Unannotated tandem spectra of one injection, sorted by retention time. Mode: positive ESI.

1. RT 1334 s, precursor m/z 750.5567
97.0284:148
148.8069:53
184.0728:1000
185.0767:229
186.0771:101
237.0097:319
238.0130:82
294.7969:50
327.3319:51
394.3384:48
398.2224:48
496.2409:78
500.4352:61
541.0944:51
552.3112:105
595.5480:75
714.6844:149
732.6899:374

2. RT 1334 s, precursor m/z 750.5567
184.0451:27
236.9684:29
479.4788:31
570.6467:36
588.6923:29
595.6580:96
625.5995:74
663.0140:50
663.6349:521
687.5989:28
690.7489:44
692.6329:82
705.7922:32
714.6821:81
718.6830:28
731.9063:179
732.7318:1000
733.7246:73

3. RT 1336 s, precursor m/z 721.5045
380.2527:55
407.3388:72
409.3826:76
423.3848:87
439.4807:61
467.4114:69
579.5007:149
580.5329:685
581.4998:75
653.4720:108
661.5793:89
662.8816:66
684.5851:93
685.5978:78
689.3947:64
702.7516:414
703.6819:1000
704.5110:114

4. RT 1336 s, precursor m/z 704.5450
151.0612:13
164.0926:407
165.0968:9
704.5457:1000

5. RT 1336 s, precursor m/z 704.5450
162.0605:18
164.0370:1000
164.8823:21
217.2206:10
491.5502:10
541.4868:23
563.5883:372
668.4166:17
685.6732:44
686.6531:94
688.3409:17

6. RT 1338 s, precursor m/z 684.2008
147.0653:130
149.0445:139
207.0320:132
221.0840:379
223.0630:55
225.0425:132
239.0945:69
266.9986:107
281.0503:167
285.0089:94
299.0611:64
341.0171:1000
355.0692:517
359.0276:369
400.9837:132
429.0875:323
475.0021:50
665.6228:53

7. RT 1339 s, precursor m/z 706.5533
104.1066:20
151.0611:7
164.0927:223
165.0967:64
184.0731:20
706.5461:1000

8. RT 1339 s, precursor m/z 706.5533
164.0357:1000
165.0265:302
542.5685:22
687.7112:30
688.7054:52

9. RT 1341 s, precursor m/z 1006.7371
426.6500:87
582.6015:84
593.4276:88
594.3171:156
654.6749:106
678.6627:114
682.7484:134
686.4569:99
844.7947:163
904.7938:254
921.1660:82
938.6990:86
948.9576:138
970.8372:298
975.4564:94
988.8860:1000
989.8625:257
998.1641:127

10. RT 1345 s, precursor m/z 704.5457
149.0725:17
162.0632:18
164.0110:1000
165.0097:53
541.4976:13
563.5858:395
685.7266:24
686.6300:73
687.6125:14
688.2878:25

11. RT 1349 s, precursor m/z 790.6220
183.9944:1000
184.9981:189
186.0142:76
498.4717:16
506.3737:18
524.3969:12
526.5320:12
528.5894:15
736.8599:12
754.7017:53
772.7770:742
773.6912:27

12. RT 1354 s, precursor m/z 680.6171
95.0851:74
243.2098:63
260.2367:224
261.2209:220
262.2523:278
263.2365:62
278.2473:351
280.2627:285
296.2581:195
298.2734:166
314.2683:70
384.3837:97
468.4026:58
539.4860:75
626.5858:90
644.5963:245
662.6064:1000
680.6098:863

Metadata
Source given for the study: soil microbial community
Acquired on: LTQ Orbitrap Velos Pro
This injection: time: 0 min after wet-up; method: LC-MS/MS positive mode, reversed-phase lipidomics; treatment: dry soil, no rewetting; material: arid grassland soil
Data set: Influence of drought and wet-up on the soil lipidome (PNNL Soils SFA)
